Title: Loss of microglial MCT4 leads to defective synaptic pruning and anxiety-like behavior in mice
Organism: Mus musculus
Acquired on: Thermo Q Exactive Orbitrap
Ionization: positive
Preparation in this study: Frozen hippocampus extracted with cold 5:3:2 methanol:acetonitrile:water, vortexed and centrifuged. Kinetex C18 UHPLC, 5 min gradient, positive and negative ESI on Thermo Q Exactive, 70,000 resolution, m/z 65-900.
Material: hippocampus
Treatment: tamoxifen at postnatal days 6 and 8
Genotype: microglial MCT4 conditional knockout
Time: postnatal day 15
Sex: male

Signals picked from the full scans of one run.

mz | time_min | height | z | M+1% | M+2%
467.102 | 3.42 | 1.6e4 | 1 | 44 | 29
144.988 | 3.42 | 1.3e4 | - | - | -
792.492 | 3.42 | 4.9e3 | - | - | -
787.509 | 3.42 | 4.3e3 | - | - | -
284.331 | 3.42 | 4.3e3 | - | - | -
445.121 | 3.42 | 3.9e3 | - | - | -
172.103 | 3.42 | 3.7e3 | - | - | -
102.068 | 3.42 | 3.2e3 | - | - | -
326.887 | 3.42 | 2.1e3 | - | - | -
406.330 | 3.42 | 2.1e3 | - | - | -
764.599 | 3.42 | 1.8e3 | - | - | -
69.045 | 3.43 | 3.3e5 | - | - | -
153.139 | 3.43 | 2.4e5 | - | - | -
81.045 | 3.43 | 1.8e5 | - | - | -
90.977 | 3.43 | 1.8e5 | - | - | -
113.071 | 3.43 | 1.4e5 | 1 | 6 | 3
140.082 | 3.43 | 7.3e4 | 1 | 5 | -
99.055 | 3.43 | 7.0e4 | - | - | -
84.045 | 3.43 | 6.1e4 | 1 | 5 | -
100.063 | 3.43 | 4.4e4 | - | - | -
85.040 | 3.43 | 4.3e4 | - | - | -
122.097 | 3.43 | 3.9e4 | - | - | -
74.097 | 3.43 | 3.8e4 | - | - | -
95.060 | 3.43 | 3.1e4 | - | - | -
98.071 | 3.43 | 2.2e4 | - | - | -
89.069 | 3.43 | 2.2e4 | - | - | -
71.061 | 3.43 | 2.1e4 | - | - | -
138.066 | 3.43 | 1.6e4 | - | - | -
72.068 | 3.43 | 1.3e4 | - | - | -
84.058 | 3.43 | 1.2e4 | - | - | -
97.076 | 3.43 | 1.1e4 | - | - | -
110.071 | 3.43 | 1.1e4 | - | - | -
120.056 | 3.43 | 7.9e3 | - | - | -
109.076 | 3.43 | 6.3e3 | - | - | -
108.056 | 3.43 | 5.9e3 | - | - | -
107.060 | 3.43 | 5.8e3 | - | - | -
148.087 | 3.43 | 5.4e3 | - | - | -
155.155 | 3.43 | 4.8e3 | - | - | -
149.083 | 3.43 | 4.7e3 | - | - | -
75.055 | 3.43 | 4.6e3 | - | - | -
110.522 | 3.43 | 4.1e3 | - | - | -
344.262 | 3.43 | 4.1e3 | - | - | -
117.110 | 3.43 | 4.0e3 | - | - | -
818.567 | 3.43 | 3.9e3 | 2 | 71 | -
176.092 | 3.43 | 3.8e3 | - | - | -
126.066 | 3.43 | 3.7e3 | - | - | -
112.051 | 3.43 | 3.1e3 | - | - | -
86.060 | 3.43 | 2.9e3 | - | - | -
79.029 | 3.43 | 2.6e3 | - | - | -
127.050 | 3.43 | 2.5e3 | - | - | -
873.544 | 3.43 | 2.4e3 | - | - | -
170.097 | 3.44 | 3.4e5 | - | - | -
114.066 | 3.44 | 1.1e5 | 1 | 4 | 1
80.948 | 3.44 | 6.2e4 | - | - | -
105.954 | 3.44 | 2.8e4 | - | - | -
342.337 | 3.44 | 9.9e3 | - | - | -
152.022 | 3.44 | 9.0e3 | - | - | -
797.530 | 3.44 | 8.1e3 | - | - | -
141.103 | 3.44 | 3.9e3 | - | - | -
226.159 | 3.44 | 3.2e3 | - | - | -
224.129 | 3.44 | 2.7e3 | - | - | -
370.217 | 3.44 | 2.6e3 | - | - | -
807.069 | 3.45 | 4.0e3 | - | - | -
179.093 | 3.46 | 3.1e4 | - | - | -
122.071 | 3.46 | 2.9e4 | - | - | -
137.083 | 3.46 | 8.7e3 | - | - | -
121.064 | 3.46 | 4.6e3 | - | - | -
134.072 | 3.46 | 3.9e3 | - | - | -
88.068 | 3.46 | 2.1e3 | - | - | -
153.139 | 3.47 | 2.2e5 | - | - | -
105.954 | 3.47 | 2.8e4 | - | - | -
770.511 | 3.47 | 2.4e4 | - | - | -
294.939 | 3.47 | 7.1e3 | - | - | -
821.530 | 3.47 | 4.6e3 | - | - | -
110.522 | 3.47 | 4.2e3 | - | - | -
818.508 | 3.47 | 4.0e3 | - | - | -
813.525 | 3.47 | 3.6e3 | - | - | -
132.048 | 3.47 | 3.4e3 | - | - | -
823.528 | 3.47 | 3.0e3 | - | - | -
90.065 | 3.47 | 2.7e3 | - | - | -
370.278 | 3.47 | 2.6e3 | - | - | -
852.562 | 3.47 | 2.6e3 | - | - | -
824.555 | 3.47 | 2.6e3 | - | - | -
133.007 | 3.47 | 2.0e3 | - | - | -
81.045 | 3.48 | 1.3e5 | - | - | -
113.071 | 3.48 | 1.1e5 | - | - | -
85.040 | 3.48 | 4.6e4 | - | - | -
99.055 | 3.48 | 4.1e4 | - | - | -
84.057 | 3.48 | 1.3e4 | - | - | -
98.071 | 3.48 | 8.7e3 | - | - | -
117.066 | 3.48 | 7.0e3 | - | - | -
362.927 | 3.48 | 3.9e3 | - | - | -
75.055 | 3.48 | 3.4e3 | - | - | -
112.087 | 3.48 | 2.7e3 | - | - | -
227.955 | 3.48 | 2.3e3 | - | - | -
148.097 | 3.48 | 2.2e3 | - | - | -
284.910 | 3.48 | 2.0e3 | - | - | -
70.065 | 3.48 | 2.0e3 | - | - | -
74.097 | 3.50 | 3.2e4 | - | - | -
146.988 | 3.50 | 4.5e3 | - | - | -
